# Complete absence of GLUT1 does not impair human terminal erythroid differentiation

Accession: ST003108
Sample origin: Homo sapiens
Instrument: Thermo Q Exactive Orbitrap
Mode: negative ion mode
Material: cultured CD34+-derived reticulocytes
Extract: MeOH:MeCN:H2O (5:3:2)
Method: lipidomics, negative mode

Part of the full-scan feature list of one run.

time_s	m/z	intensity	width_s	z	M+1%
102	162.0186	1.3e4	27	-	-
102	335.2229	1.2e4	4	-	-
102	244.1552	1.2e4	14	-	-
102	196.1085	1.1e4	19	-	-
102	195.0767	1.1e4	3	-	-
102	369.9250	1.0e4	8	-	-
103	401.3019	1.1e5	3	1	18
103	485.2757	4.1e4	2	-	-
103	135.0649	2.9e4	2	-	-
103	309.1455	2.4e4	6	-	-
103	222.9517	1.8e4	26	-	-
103	289.0870	1.5e4	6	-	-
103	519.2594	1.5e4	3	-	-
103	307.0777	1.5e4	6	-	-
103	256.1998	1.3e4	15	-	-
103	235.9609	1.3e4	27	-	-
103	370.9227	1.2e4	17	-	-
103	205.1088	1.1e4	12	-	-
103	257.1395	1.1e4	26	-	-
103	283.1373	9.9e4	3	1	17
103	511.2332	1.3e4	4	-	-
103	139.0501	1.1e4	27	-	-
103	461.1162	1.1e4	5	-	-
104	465.2492	1.1e5	2	1	27
104	411.2387	7.0e4	2	-	-
104	456.2241	3.3e4	2	-	-
104	337.2022	2.9e4	2	-	-
104	507.2600	2.9e4	2	-	-
104	589.1244	2.4e4	4	-	-
104	220.1463	1.6e4	23	-	-
104	243.1240	1.5e4	28	-	-
104	818.1588	1.0e4	5	-	-
104	392.9653	8.8e3	5	-	-
104	168.0017	2.6e4	89	-	-
104	283.0286	2.0e4	43	-	-
104	156.1019	1.6e4	56	-	-
104	253.1445	1.2e4	7	-	-
104	229.9296	9.8e3	3	-	-
105	277.1446	5.0e4	3	-	-
105	920.4225	3.0e4	2	-	-
105	621.3105	2.7e4	2	-	-
105	237.9727	1.4e4	7	-	-
105	131.0602	1.2e4	19	-	-
105	960.4905	6.2e4	2	1	54
105	549.3074	2.4e4	2	-	-
105	409.2232	1.8e4	2	-	-
105	166.0395	1.1e4	16	-	-
106	506.9895	9.6e4	2	-	-
106	534.9846	8.4e4	2	-	-
106	719.3444	8.1e4	3	1	54
106	442.9935	7.5e4	2	-	-
106	392.9767	7.1e4	2	-	-
106	323.1866	4.7e4	2	-	-
106	826.5444	4.0e4	8	1	72
106	659.3232	2.2e4	3	-	-
106	299.0063	2.1e4	49	-	-
106	722.3190	1.6e4	2	-	-
106	557.3125	1.5e4	2	-	-
106	357.1743	1.2e4	3	-	-
106	1118.2118	1.0e4	6	-	-
106	136.0504	9.7e3	6	-	-
106	234.9634	8.0e3	3	-	-
106	293.1760	1.6e5	3	1	20
106	261.1501	3.1e4	2	-	-
106	237.9780	1.3e4	6	-	-
107	273.2346	9.4e3	3	-	-
107	669.4015	5.1e4	2	1	53
107	448.1743	2.0e4	2	-	-
107	270.1460	1.5e4	33	-	-
107	148.9691	9.3e3	5	-	-
107	217.0135	8.9e3	12	-	-
107	445.1998	5.1e4	2	-	-
107	283.1554	2.4e4	3	-	-
107	895.1554	9.8e3	3	-	-
107	179.0554	8.8e3	6	-	-
108	309.1532	1.3e5	7	1	17
108	272.2313	9.2e4	14	-	-
108	315.2541	6.5e4	2	-	-
108	225.1492	2.4e4	27	-	-
108	433.3110	1.6e4	2	-	-
108	399.2752	1.3e4	8	-	-
108	197.0813	1.2e4	21	-	-
108	132.0442	8.1e3	2	-	-
108	307.1588	5.9e4	2	-	-
108	313.2386	3.8e4	8	-	-
108	255.1603	1.1e4	6	-	-
108	231.1240	1.0e4	3	-	-
108	194.1180	7.8e3	3	-	-
109	535.3068	1.5e5	2	1	39
109	569.3488	3.7e4	2	-	-
109	1177.1784	1.7e4	48	-	-
109	240.9246	1.0e4	11	-	-
109	243.1964	2.9e4	19	-	-
110	173.0923	1.1e4	6	-	-
110	251.1650	1.1e4	6	-	-
110	223.0193	1.1e4	5	-	-
110	949.1642	9.1e3	3	-	-
110	231.9433	8.9e3	5	-	-
110	483.2754	7.5e4	2	1	35
110	541.3384	3.6e4	2	-	-
